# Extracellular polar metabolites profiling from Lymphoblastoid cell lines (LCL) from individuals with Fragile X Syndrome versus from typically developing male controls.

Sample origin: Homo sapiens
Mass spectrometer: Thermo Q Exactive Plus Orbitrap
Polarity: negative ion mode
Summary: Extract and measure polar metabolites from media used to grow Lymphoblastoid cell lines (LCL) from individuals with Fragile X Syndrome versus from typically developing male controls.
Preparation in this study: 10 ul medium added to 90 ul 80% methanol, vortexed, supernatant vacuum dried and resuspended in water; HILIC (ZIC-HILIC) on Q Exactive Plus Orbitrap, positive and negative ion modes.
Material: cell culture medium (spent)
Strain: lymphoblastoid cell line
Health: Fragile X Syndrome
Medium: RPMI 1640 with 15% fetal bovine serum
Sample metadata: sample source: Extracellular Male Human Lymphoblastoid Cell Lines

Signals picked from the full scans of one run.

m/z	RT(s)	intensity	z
131.045	492	9.2e5	-
325.125	492	4.7e6	1
127.050	493	8.8e6	-
195.050	493	6.7e6	1
106.040	493	5.6e6	1
278.981	493	4.6e6	1
107.035	493	3.0e6	-
154.061	493	3.0e6	-
109.039	493	1.9e6	1
101.023	493	1.6e6	-
76.969	493	1.5e6	-
132.056	493	1.4e6	-
145.051	493	1.2e6	-
131.034	493	6.7e5	-
148.050	493	6.5e5	-
165.018	493	6.4e5	1
112.050	493	5.8e5	-
98.023	493	5.5e5	-
171.067	493	5.5e5	-
118.040	493	5.3e5	-
157.051	493	5.3e5	-
136.050	493	5.0e5	-
134.035	493	4.9e5	-
145.054	493	4.9e5	-
163.061	493	4.7e5	-
133.051	493	4.6e5	-
383.100	494	1.3e6	1
124.006	495	8.6e6	-
94.979	495	6.0e6	-
134.893	495	1.2e6	-
80.964	495	5.8e5	-
114.055	496	6.3e5	-
101.071	496	4.8e5	-
145.061	498	1.1e8	1
127.050	498	9.7e6	-
146.064	498	6.4e6	1
106.040	498	1.9e6	-
130.086	498	1.5e6	1
113.034	498	1.0e6	-
76.969	499	1.6e6	-
167.043	499	8.1e5	-
125.034	499	5.0e5	-
313.113	501	2.0e6	-
109.039	501	1.1e6	1
146.058	501	8.7e5	-
145.055	501	7.6e5	-
129.037	501	7.6e5	-
145.056	501	5.9e5	-
128.053	501	5.0e5	-
100.932	502	2.4e6	-
115.919	502	1.9e6	-
182.986	502	1.6e6	-
200.997	502	9.9e5	-
98.023	502	6.4e5	-
82.028	502	6.0e5	-
134.894	503	1.6e6	-
114.018	503	8.9e5	1
131.045	505	1.1e7	1
113.034	506	2.0e6	1
230.039	506	5.2e5	1
299.097	508	9.8e5	1
94.979	509	6.0e6	-
93.033	509	6.1e5	-
106.040	515	3.7e6	-
107.035	515	1.8e6	-
145.051	515	8.1e5	-
131.035	515	4.8e5	1
130.086	516	1.2e6	-
89.023	518	7.8e6	-
325.025	519	4.8e5	1
225.099	519	2.3e6	1
195.905	521	5.5e5	-
102.055	522	6.2e6	-
104.034	522	1.2e6	-
100.932	522	1.0e6	-
196.072	523	1.1e6	1
88.039	523	4.9e5	-
201.981	525	1.4e6	-
315.081	525	1.3e6	1
174.040	525	6.8e5	-
146.045	526	7.0e7	1
128.034	526	1.8e7	1
89.023	526	7.5e6	-
94.979	526	6.3e6	-
183.970	526	5.9e6	1
245.971	526	5.8e6	-
74.023	526	2.9e6	1
76.969	526	1.5e6	-
227.960	526	6.7e5	-
184.970	526	6.3e5	-
168.027	526	6.1e5	-
165.959	526	6.0e5	-
246.971	526	5.4e5	1
100.932	528	1.2e6	-
89.023	531	8.1e6	-
106.040	531	3.7e6	-
107.035	531	2.2e6	-
145.051	531	1.0e6	-
83.024	531	7.3e5	-
122.035	531	5.7e5	-
